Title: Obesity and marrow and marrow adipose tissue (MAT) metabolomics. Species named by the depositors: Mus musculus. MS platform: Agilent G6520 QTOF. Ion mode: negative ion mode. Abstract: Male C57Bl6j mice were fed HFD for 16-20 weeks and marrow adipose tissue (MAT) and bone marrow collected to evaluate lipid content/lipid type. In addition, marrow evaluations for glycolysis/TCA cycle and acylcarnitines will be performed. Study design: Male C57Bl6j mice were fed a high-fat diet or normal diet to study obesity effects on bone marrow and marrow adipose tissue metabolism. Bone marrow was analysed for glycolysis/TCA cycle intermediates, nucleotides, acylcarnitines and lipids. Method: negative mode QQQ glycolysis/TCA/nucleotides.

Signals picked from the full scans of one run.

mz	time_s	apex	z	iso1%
250.983	924	2.1e3	-	-
517.284	931	1.8e3	-	-
257.821	937	2.7e3	-	-
309.104	939	3.6e3	1	26
488.289	948	2.6e3	-	-
289.911	956	2.3e3	-	-
330.925	963	2.6e3	-	-
486.255	971	1.8e3	-	-
330.923	973	2.9e3	-	-
255.824	975	2.7e3	-	-
513.298	975	2.4e3	-	-
277.131	976	1.9e3	-	-
388.135	976	1.8e3	-	-
275.114	977	1.8e3	-	-
330.927	981	2.9e3	-	-
268.903	983	2.5e3	-	-
346.878	983	1.9e3	-	-
366.889	987	3.4e3	-	-
315.044	988	3.4e3	-	-
219.089	988	2.8e3	-	-
250.983	991	2.1e3	-	-
329.033	994	8.2e3	-	-
490.284	994	1.8e3	-	-
337.902	998	2.1e3	-	-
291.088	999	3.9e3	-	-
462.272	999	2.0e3	-	-
329.090	1001	1.8e3	-	-
211.057	1002	2.9e3	-	-
344.008	1006	3.3e3	1	21
501.268	1006	3.1e3	-	-
635.360	1006	2.2e3	-	-
505.282	1007	1.9e3	1	38
530.318	1007	1.8e3	-	-
330.924	1010	3.2e3	-	-
188.984	1010	2.2e3	-	-
187.098	1011	2.6e3	-	-
504.291	1011	1.8e3	-	-
515.286	1013	2.4e3	-	-
119.018	1018	2.1e4	-	-
241.003	1018	4.4e3	-	-
